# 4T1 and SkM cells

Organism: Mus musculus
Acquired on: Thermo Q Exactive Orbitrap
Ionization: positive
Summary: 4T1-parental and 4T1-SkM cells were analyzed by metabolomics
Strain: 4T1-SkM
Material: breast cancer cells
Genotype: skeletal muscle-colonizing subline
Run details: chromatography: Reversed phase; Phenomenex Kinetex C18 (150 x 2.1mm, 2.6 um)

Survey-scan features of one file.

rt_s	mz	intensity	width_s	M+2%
39	112.896	4.1e5	2	-
39	560.636	4.0e5	1	-
39	456.699	3.9e5	1	-
39	626.627	3.7e5	1	-
39	400.737	3.6e5	1	-
39	614.601	3.3e5	2	-
39	328.802	3.3e5	1	-
39	618.595	3.1e5	1	-
39	356.776	2.9e5	3	-
39	396.744	2.9e5	1	-
39	342.779	2.9e5	1	-
39	123.971	2.8e5	2	-
39	514.658	2.7e5	1	-
39	674.557	2.5e5	1	-
39	516.654	2.4e5	1	-
39	454.702	1.9e5	1	-
39	640.624	1.8e5	1	-
39	270.843	1.5e5	1	-
39	228.037	1.4e5	2	-
39	226.862	1.2e5	2	-
39	638.628	1.0e5	2	-
39	114.893	8.2e4	1	-
39	285.995	7.7e4	2	-
39	300.815	7.7e4	3	-
39	274.042	7.4e4	1	-
40	154.880	4.1e5	2	-
40	284.841	3.8e5	3	-
40	354.779	3.5e5	3	-
40	630.596	3.4e5	2	-
40	298.818	3.3e5	4	-
40	518.672	3.2e5	2	-
40	169.986	3.1e5	3	-
40	472.694	3.0e5	3	-
40	156.877	3.0e5	2	-
40	414.735	3.0e5	2	-
40	175.119	2.9e5	2	-
40	554.647	2.7e5	2	-
40	143.988	2.7e5	3	-
40	672.560	2.3e5	1	-
40	570.640	2.3e5	2	-
